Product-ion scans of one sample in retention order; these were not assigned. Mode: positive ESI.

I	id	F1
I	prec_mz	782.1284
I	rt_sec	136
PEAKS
144.081,100
145.083,5
161.109,14
622.027,22
623.027,5

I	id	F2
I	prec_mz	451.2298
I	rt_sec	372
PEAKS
120.011,17
120.995,9
122.027,61
151.984,79
177.998,14
195.027,17
241.033,75
330.210,100
331.212,16
332.219,19

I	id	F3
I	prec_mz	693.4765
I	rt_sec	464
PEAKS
335.184,2
337.164,2
693.476,100

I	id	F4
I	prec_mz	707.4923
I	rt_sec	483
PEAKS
121.065,1
195.099,1
251.128,1
265.104,1
325.165,1
381.191,1
383.202,2
705.443,1
707.492,100

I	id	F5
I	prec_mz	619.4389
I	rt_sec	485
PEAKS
123.043,1
289.940,1
351.961,1
393.971,3
415.965,1
475.993,2
477.988,4
540.006,11
558.019,3
619.439,100

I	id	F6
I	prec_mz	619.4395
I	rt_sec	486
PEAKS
351.963,1
393.970,1
413.976,2
455.985,2
475.989,2
477.984,3
540.008,8
541.002,1
558.016,3
619.439,100

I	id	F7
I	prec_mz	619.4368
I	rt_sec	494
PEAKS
289.941,7
331.953,7
393.969,12
455.987,7
475.996,10
477.993,13
540.007,47
541.006,7
558.016,14
619.439,100

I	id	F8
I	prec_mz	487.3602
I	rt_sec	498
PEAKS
209.078,2
487.361,100

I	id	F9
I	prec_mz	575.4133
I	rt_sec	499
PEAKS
123.042,14
137.058,3
193.085,3
195.096,3
239.129,3
295.115,3
573.404,4
575.415,100

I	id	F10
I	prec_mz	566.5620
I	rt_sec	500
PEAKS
123.044,9
137.059,6
193.084,9
211.097,6
265.106,7
268.266,95
269.269,28
282.281,16
367.170,7
566.564,100

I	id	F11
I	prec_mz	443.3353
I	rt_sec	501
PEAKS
99.043,3
121.101,3
123.042,4
123.081,6
137.096,4
237.110,3
251.129,3
255.121,3
443.335,100

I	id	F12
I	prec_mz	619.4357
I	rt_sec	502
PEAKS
331.957,9
393.970,15
413.980,8
455.990,15
475.995,19
477.988,8
540.006,67
541.006,7
558.012,19
619.439,100

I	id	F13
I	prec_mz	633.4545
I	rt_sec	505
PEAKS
123.043,2
197.072,1
209.083,1
239.122,1
271.119,1
297.138,1
309.171,1
631.436,1
633.456,100

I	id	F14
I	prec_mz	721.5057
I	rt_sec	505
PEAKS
193.085,3
197.080,5
239.090,2
337.162,2
363.181,3
721.506,100

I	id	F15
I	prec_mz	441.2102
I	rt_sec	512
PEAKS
121.062,57
121.101,37
123.042,100
123.079,33
123.118,40
181.083,38
188.072,40
221.114,32
237.110,55
267.120,33

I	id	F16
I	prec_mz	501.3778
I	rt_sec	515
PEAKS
123.043,2
169.093,2
221.117,2
235.131,2
501.376,100

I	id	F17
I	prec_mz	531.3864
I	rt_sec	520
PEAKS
83.088,4
109.102,3
123.040,5
123.083,5
137.056,5
165.091,4
193.084,5
271.115,3
529.374,4
531.386,100

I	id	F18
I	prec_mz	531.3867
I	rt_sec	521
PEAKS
135.114,3
195.101,4
311.142,3
531.387,100

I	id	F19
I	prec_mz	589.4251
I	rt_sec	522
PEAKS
123.044,11
181.081,7
197.081,4
271.115,3
279.117,4
587.429,6
589.429,100

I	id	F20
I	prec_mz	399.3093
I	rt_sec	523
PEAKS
123.041,5
193.083,10
197.072,5
207.100,4
209.078,13
237.112,8
339.143,4
399.309,100

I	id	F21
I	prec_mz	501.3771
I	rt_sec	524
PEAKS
123.043,7
181.087,4
197.079,4
209.076,3
223.094,3
237.110,4
295.189,3
499.250,5
501.376,100

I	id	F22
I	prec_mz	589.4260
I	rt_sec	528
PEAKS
123.041,6
137.057,9
153.052,4
195.101,4
211.098,4
251.124,4
305.137,5
531.410,7
589.426,100

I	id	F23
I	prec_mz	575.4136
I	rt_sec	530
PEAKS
123.043,14
137.059,4
195.101,5
237.110,5
239.129,4
329.153,4
517.382,4
573.292,5
573.415,5
575.413,100

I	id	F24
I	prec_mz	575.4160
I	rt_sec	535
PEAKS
123.041,3
123.077,4
137.059,4
197.083,4
233.116,4
255.119,5
307.150,4
463.272,3
573.395,12
575.414,100

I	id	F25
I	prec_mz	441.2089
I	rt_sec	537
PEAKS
97.066,67
121.062,41
123.044,62
123.081,45
137.060,59
181.086,100
209.078,54
237.110,42
251.123,37
439.229,67

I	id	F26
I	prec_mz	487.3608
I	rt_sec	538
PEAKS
125.105,2
151.075,2
197.078,3
209.077,3
237.116,3
431.347,2
485.347,4
487.360,100

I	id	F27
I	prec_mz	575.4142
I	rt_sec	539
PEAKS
123.042,5
137.058,6
165.055,3
179.065,4
209.077,4
255.123,5
499.248,3
573.352,4
573.399,14
575.412,100

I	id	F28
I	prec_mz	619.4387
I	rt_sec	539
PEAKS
123.044,9
193.085,8
393.972,10
415.973,7
455.984,12
475.997,12
477.990,23
540.004,41
558.019,20
619.437,100

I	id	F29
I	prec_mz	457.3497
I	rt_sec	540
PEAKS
123.043,9
137.056,3
181.085,5
193.088,4
209.081,4
221.117,5
283.119,4
295.154,5
455.277,4
457.350,100

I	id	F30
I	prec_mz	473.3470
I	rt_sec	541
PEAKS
123.080,5
137.062,5
207.103,5
209.079,6
341.161,4
471.353,4
473.349,100

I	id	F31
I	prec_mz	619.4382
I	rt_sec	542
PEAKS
351.961,7
393.975,8
455.991,8
457.990,8
475.994,7
477.990,19
540.003,62
558.018,19
617.446,8
619.440,100

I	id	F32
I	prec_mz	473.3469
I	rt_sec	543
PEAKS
137.058,11
181.087,6
473.344,100

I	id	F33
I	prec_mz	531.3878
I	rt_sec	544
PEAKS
119.087,2
123.041,7
193.081,3
211.093,3
251.118,3
267.120,2
271.125,2
285.128,4
529.379,7
531.388,100

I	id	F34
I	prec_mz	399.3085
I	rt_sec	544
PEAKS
123.043,10
137.059,12
207.095,5
209.080,14
397.292,14
399.308,100

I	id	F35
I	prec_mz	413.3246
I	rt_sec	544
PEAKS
111.047,6
123.044,6
163.073,6
179.069,9
209.079,12
223.092,6
413.325,100

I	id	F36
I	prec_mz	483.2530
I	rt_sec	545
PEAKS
123.046,79
137.055,59
139.077,62
209.080,100
223.095,72
237.100,80
251.130,60
283.115,85
323.147,74
481.275,70

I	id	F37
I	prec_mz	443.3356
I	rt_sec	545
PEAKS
123.041,7
169.085,3
181.083,4
209.074,4
237.108,4
251.124,3
253.104,4
255.120,5
441.319,17
443.335,100

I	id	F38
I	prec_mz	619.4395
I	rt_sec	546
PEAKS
123.042,6
415.967,8
455.991,13
457.980,7
475.996,12
477.990,17
540.006,48
558.023,18
617.476,8
619.440,100

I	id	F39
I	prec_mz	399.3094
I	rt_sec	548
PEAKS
97.065,6
123.043,5
137.059,4
193.084,6
207.096,4
209.081,7
240.242,5
267.125,5
397.290,12
399.309,100

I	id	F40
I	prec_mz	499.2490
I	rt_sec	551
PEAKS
123.041,100
165.052,52
179.069,46
181.084,99
195.097,44
209.074,45
237.105,46
251.127,58
255.117,54
295.156,46

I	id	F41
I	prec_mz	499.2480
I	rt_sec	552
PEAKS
123.040,71
137.060,50
181.084,63
193.088,65
237.110,100
251.128,46
267.122,42
309.167,44
497.263,75
499.255,45

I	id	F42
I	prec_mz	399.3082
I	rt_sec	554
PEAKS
123.043,12
181.083,14
183.063,6
193.085,6
209.079,9
211.088,5
223.096,6
251.089,7
399.310,100

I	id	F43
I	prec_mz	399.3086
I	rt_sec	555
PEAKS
123.042,12
207.097,5
209.080,9
397.179,5
399.309,100

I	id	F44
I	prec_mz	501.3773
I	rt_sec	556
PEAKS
123.042,7
164.080,3
181.085,4
183.065,4
193.084,3
197.078,3
255.121,3
267.125,3
499.373,7
501.376,100

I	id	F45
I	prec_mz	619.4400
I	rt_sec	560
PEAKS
331.955,10
393.976,12
413.978,8
455.993,7
477.986,9
540.005,46
558.019,22
617.429,6
617.460,9
619.439,100

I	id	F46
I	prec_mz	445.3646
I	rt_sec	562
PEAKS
123.040,5
443.219,3
443.286,4
443.336,100
445.367,62

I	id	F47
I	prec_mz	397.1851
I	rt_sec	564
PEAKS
109.070,36
123.043,79
181.082,45
197.077,33
209.079,100
211.094,63
237.116,44
251.087,38
253.107,37
265.103,34

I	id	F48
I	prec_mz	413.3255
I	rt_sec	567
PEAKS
123.043,11
197.080,5
209.080,13
221.118,5
223.095,5
267.124,5
357.155,5
411.307,8
413.326,100

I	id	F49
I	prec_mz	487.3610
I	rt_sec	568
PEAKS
123.042,4
123.080,2
197.083,3
207.103,2
209.079,2
267.119,2
355.187,2
485.249,2
485.340,2
487.361,100

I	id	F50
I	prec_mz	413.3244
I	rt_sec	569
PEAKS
97.066,4
107.086,4
123.043,9
179.071,5
197.080,8
209.080,10
255.126,6
337.194,5
411.311,7
413.325,100

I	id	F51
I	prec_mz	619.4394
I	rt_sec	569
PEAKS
123.041,7
351.959,7
393.971,7
455.994,9
475.994,8
477.990,15
540.007,43
558.020,9
617.441,9
619.440,100

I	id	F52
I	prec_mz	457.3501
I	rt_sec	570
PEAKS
97.065,5
123.042,9
137.058,12
181.084,6
207.099,6
209.082,5
237.107,5
251.127,5
267.116,5
457.351,100

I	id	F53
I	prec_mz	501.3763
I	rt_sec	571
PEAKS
121.065,3
123.042,9
181.084,8
193.081,4
195.103,5
221.115,4
237.110,5
251.126,4
499.364,5
501.377,100

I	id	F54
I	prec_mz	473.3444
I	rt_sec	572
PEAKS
97.065,4
123.042,5
125.097,3
137.059,3
139.076,4
161.100,4
197.080,7
209.082,5
471.339,6
473.344,100

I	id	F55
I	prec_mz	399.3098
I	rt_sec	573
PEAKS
123.043,14
163.077,4
177.091,4
209.077,7
237.115,5
251.126,4
365.154,3
397.207,4
397.294,6
399.309,100

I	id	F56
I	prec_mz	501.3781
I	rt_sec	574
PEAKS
123.042,8
179.105,3
181.083,5
195.100,3
197.080,4
223.094,5
237.110,3
499.253,4
499.381,3
501.379,100

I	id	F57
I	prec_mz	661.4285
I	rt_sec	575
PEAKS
122.028,34
178.001,14
211.208,8
241.032,35
280.230,19
330.211,100
331.214,17
332.226,31
451.230,42
452.236,9

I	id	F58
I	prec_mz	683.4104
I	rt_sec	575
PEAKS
123.042,7
179.069,4
320.221,10
352.193,7
386.182,20
387.184,5
388.175,3
473.212,24
474.215,10
683.410,100

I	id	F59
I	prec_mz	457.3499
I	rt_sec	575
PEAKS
123.042,9
125.020,4
137.057,4
165.054,5
181.085,4
183.064,6
195.099,4
209.078,4
237.111,4
457.351,100

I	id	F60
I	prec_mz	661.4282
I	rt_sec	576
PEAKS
122.028,30
151.983,13
177.999,14
241.032,38
280.227,15
330.211,100
331.213,19
332.225,36
451.231,26
452.235,11

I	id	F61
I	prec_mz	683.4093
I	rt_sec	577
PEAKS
123.042,14
137.058,11
209.078,10
237.112,9
267.125,10
320.219,15
386.179,19
428.189,12
473.214,35
683.409,100

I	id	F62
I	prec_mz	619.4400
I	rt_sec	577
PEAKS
123.041,6
351.963,5
393.973,6
415.968,5
477.990,12
540.004,30
558.016,14
559.471,6
617.459,7
619.441,100

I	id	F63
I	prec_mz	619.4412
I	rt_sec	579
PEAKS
331.954,6
393.974,6
415.975,6
455.987,6
475.992,9
477.989,8
540.007,35
558.010,11
617.475,6
619.439,100

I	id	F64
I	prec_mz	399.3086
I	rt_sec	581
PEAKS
121.063,6
123.040,6
139.076,4
183.065,5
207.101,4
209.079,8
267.119,4
295.152,4
397.192,3
399.309,100

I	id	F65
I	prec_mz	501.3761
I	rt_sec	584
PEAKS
123.042,3
137.060,5
179.075,4
181.086,6
195.100,6
197.081,5
237.110,4
255.119,3
283.115,3
501.377,100

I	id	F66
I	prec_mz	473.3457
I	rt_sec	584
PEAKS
97.068,4
107.085,2
123.039,7
155.071,3
209.077,6
417.362,3
470.357,3
471.220,3
471.366,3
473.347,100

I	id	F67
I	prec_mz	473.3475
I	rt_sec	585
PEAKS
123.042,3
179.104,4
181.086,4
197.080,4
209.080,4
221.078,3
237.107,3
471.328,3
471.368,4
473.346,100

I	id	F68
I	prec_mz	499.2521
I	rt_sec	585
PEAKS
123.042,100
137.057,50
181.083,52
193.085,26
197.080,39
221.118,27
223.092,34
235.134,36
237.111,48
497.259,32

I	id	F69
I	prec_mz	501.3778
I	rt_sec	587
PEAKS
123.042,8
165.056,3
181.085,5
195.100,4
197.080,3
209.081,3
237.110,4
295.153,4
499.243,4
501.377,100

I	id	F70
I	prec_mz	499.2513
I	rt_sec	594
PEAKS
121.062,35
123.041,100
181.083,46
183.066,30
195.098,45
197.081,41
209.081,32
237.110,31
253.140,30
497.269,45

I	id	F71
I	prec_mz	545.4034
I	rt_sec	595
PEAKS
123.041,5
137.059,4
195.104,3
209.084,3
237.112,5
255.120,4
487.409,6
543.373,4
543.437,11
545.403,100

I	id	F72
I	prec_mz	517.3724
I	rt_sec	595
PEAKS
123.042,7
137.058,3
209.080,3
237.110,5
255.118,3
263.127,3
515.282,3
515.355,6
515.448,13
517.370,100

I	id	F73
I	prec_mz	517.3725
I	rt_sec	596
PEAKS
121.063,3
123.042,6
137.058,3
183.065,2
197.078,6
237.112,3
251.127,3
515.352,7
515.442,16
517.372,100

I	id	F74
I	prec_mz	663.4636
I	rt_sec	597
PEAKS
123.043,6
193.081,6
197.081,6
221.115,5
253.145,6
295.157,6
311.143,5
329.158,6
661.447,5
663.464,100

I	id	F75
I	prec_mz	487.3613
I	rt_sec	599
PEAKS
121.062,2
123.041,3
137.058,2
181.085,2
209.079,2
251.130,2
484.292,1
485.350,2
485.402,2
487.362,100

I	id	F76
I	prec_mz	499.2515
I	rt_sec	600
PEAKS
123.043,100
137.058,23
181.085,46
195.098,27
209.080,22
211.096,23
237.108,23
267.120,20
497.237,26
497.378,21

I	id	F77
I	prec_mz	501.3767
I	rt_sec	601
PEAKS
123.042,5
137.059,6
181.084,6
195.101,4
221.077,3
237.108,4
239.091,3
295.153,3
499.359,3
501.376,100

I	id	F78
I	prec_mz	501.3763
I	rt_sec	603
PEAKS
123.042,11
137.057,5
181.083,9
197.081,5
223.098,3
235.134,3
237.115,3
295.154,3
499.220,3
501.376,100

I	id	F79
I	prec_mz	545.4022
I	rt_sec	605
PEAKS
123.041,3
181.083,4
209.079,4
235.135,3
237.110,4
487.416,3
542.413,2
543.399,6
543.429,7
545.403,100

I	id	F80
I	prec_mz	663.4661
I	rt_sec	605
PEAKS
123.043,8
183.062,3
195.101,4
197.079,4
223.095,4
267.124,4
495.274,4
661.434,5
661.527,4
663.465,100

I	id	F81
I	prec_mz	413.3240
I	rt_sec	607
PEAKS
123.043,11
155.067,4
179.073,3
193.087,6
209.083,9
223.093,6
255.122,3
267.116,4
411.268,4
413.324,100

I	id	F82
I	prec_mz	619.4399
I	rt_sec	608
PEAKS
123.042,5
181.083,3
415.975,3
475.994,3
540.007,14
558.016,3
617.337,3
617.431,4
617.475,5
619.439,100

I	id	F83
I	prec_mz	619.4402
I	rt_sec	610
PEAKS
181.082,4
237.111,4
329.156,4
475.992,4
477.988,5
540.011,16
558.018,6
617.424,6
617.483,5
619.438,100

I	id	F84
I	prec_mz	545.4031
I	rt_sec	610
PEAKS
137.057,2
181.083,4
197.081,4
209.078,2
237.109,3
267.119,3
543.322,3
543.401,3
543.443,7
545.402,100

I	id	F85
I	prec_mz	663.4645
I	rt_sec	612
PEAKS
123.041,5
137.056,5
195.100,4
209.078,5
237.111,3
307.150,3
323.147,4
661.380,4
661.524,4
663.463,100

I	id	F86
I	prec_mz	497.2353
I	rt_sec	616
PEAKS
123.042,100
137.057,65
179.067,62
181.083,78
209.079,72
235.133,50
237.109,57
267.120,61
494.564,72
495.295,51

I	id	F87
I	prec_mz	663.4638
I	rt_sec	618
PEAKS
123.043,6
137.059,5
181.083,3
193.079,3
209.078,4
237.109,4
367.171,3
661.448,4
661.528,5
663.466,100

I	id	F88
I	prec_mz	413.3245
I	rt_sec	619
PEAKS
123.041,10
124.075,3
139.075,4
197.080,6
209.077,5
223.092,7
267.121,4
283.113,5
411.208,4
413.324,100

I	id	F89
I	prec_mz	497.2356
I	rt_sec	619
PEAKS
123.042,97
137.057,57
179.074,49
181.085,74
209.078,52
237.112,100
253.107,47
494.565,65
495.256,51
497.239,49

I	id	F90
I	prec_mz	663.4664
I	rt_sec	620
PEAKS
123.040,5
179.068,3
195.104,3
197.077,4
209.075,5
660.516,4
661.345,4
661.446,4
661.480,4
663.466,100

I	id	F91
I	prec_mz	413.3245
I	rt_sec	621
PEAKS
123.039,4
125.025,3
209.083,6
223.094,5
237.110,5
279.155,3
283.124,4
411.200,5
411.310,4
413.325,100

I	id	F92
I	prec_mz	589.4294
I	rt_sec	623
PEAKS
123.039,6
195.100,4
209.080,4
221.117,3
255.121,3
285.132,4
329.162,3
529.459,4
587.500,10
589.429,100

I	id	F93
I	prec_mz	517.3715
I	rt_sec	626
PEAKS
123.043,6
181.084,4
197.079,3
235.134,2
237.110,4
253.106,2
311.149,2
515.356,4
515.447,8
517.372,100

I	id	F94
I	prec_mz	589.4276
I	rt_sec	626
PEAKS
123.043,5
137.056,3
181.087,3
223.095,3
529.452,5
586.499,3
587.332,3
587.407,3
587.500,16
589.428,100

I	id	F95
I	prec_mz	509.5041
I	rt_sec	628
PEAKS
123.042,14
181.082,15
193.083,12
223.094,13
237.111,13
282.280,100
283.284,24
299.307,88
300.310,19
507.295,13

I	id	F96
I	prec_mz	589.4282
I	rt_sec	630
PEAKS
123.042,3
137.056,3
193.081,3
211.094,4
251.126,3
269.135,3
586.488,4
587.423,3
587.499,12
589.426,100

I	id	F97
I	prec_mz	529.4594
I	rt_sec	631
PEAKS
123.042,14
163.076,4
181.084,11
209.078,7
211.094,7
223.092,5
237.108,5
279.123,5
527.447,23
529.459,100

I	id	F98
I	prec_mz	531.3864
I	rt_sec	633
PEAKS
123.042,2
137.059,2
197.081,1
209.079,2
253.106,1
293.139,1
528.452,2
529.370,3
529.460,18
531.387,100

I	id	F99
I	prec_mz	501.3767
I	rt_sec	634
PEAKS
123.042,5
137.060,3
181.085,3
197.080,2
209.078,4
235.129,3
237.109,2
305.154,2
499.363,2
501.376,100

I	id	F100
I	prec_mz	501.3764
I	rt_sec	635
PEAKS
121.065,2
123.042,5
179.104,3
181.082,5
197.080,6
209.078,2
211.097,2
235.138,2
237.113,3
501.377,100

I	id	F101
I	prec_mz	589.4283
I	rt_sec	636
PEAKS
123.044,4
137.059,6
181.084,3
193.086,3
197.079,2
211.094,2
329.157,4
586.486,3
587.499,10
589.427,100

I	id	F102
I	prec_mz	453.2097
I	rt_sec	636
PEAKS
123.041,86
137.057,66
179.069,63
181.082,64
193.084,100
209.080,92
237.112,72
267.118,59
451.238,97
451.303,61

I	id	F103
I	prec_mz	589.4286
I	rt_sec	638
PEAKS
123.042,5
181.080,2
197.081,3
223.094,3
251.129,2
255.119,2
587.351,2
587.447,4
587.504,11
589.427,100

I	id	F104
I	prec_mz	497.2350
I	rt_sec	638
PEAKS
121.063,43
123.042,100
137.059,38
181.083,66
195.096,61
209.079,53
237.112,72
251.124,50
494.566,40
495.257,39

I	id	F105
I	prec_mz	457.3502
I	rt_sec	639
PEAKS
121.062,3
123.042,6
137.055,2
181.083,3
183.063,4
197.080,6
209.078,5
211.096,3
455.218,3
457.350,100

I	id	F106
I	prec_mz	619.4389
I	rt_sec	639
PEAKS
123.040,3
181.083,2
191.069,2
193.085,2
209.081,2
279.158,2
281.134,2
540.008,5
617.417,3
619.439,100

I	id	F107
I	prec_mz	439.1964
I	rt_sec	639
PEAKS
121.064,55
123.043,100
177.088,48
179.071,49
181.086,48
193.085,64
209.079,60
237.112,88
267.122,53
437.234,68

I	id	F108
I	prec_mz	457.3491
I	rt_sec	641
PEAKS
123.042,8
181.088,2
183.063,2
197.083,2
209.080,3
237.111,3
295.150,3
455.225,2
455.337,3
457.350,100

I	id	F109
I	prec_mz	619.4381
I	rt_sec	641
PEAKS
123.038,3
137.059,2
181.084,4
477.987,3
540.010,4
616.532,3
617.331,3
617.434,3
617.518,3
619.438,100

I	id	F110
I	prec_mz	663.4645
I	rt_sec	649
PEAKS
123.043,3
181.087,2
197.078,3
209.080,4
223.091,2
237.111,4
293.139,2
329.160,5
661.448,6
663.465,100

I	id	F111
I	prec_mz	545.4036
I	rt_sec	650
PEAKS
123.042,3
137.059,3
209.080,2
237.109,3
251.125,2
283.119,2
543.320,2
543.440,3
543.483,3
545.402,100

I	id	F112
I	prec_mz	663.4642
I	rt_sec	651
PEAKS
181.085,3
195.099,3
197.078,3
209.079,4
295.116,2
295.156,2
311.154,3
337.159,3
661.413,3
663.463,100

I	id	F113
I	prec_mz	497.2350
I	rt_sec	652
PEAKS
123.043,100
137.056,49
177.089,49
181.085,94
209.079,56
221.115,37
237.110,53
253.108,43
253.143,37
295.149,54

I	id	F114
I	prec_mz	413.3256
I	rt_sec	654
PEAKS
209.081,6
211.092,3
217.106,3
223.098,9
235.135,3
267.119,2
277.146,3
283.116,3
411.307,4
413.325,100

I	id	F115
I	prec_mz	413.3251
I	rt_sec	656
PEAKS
123.042,9
137.059,3
163.077,3
165.056,4
179.069,4
181.083,7
223.100,4
267.119,3
411.207,2
413.325,100

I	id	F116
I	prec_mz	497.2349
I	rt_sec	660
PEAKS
123.041,72
177.091,51
179.067,40
181.086,49
195.099,52
209.077,41
237.110,100
295.152,40
309.168,46
495.251,49

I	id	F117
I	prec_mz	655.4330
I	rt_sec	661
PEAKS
123.042,13
223.095,9
255.118,9
323.149,9
351.179,10
445.271,30
446.277,7
460.294,87
461.300,27
655.432,100

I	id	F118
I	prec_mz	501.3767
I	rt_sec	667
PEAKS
123.041,3
137.058,4
138.065,1
163.076,2
177.089,2
181.083,3
197.081,2
237.111,3
499.364,2
501.377,100

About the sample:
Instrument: maXis
Method: LC-MS/MS positive mode, maXis Q-ToF
Run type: standard
Material: synthetic N-acyl amide mixture from C14:0 fatty acid
Project: Synthetic mixtures of acyl amides
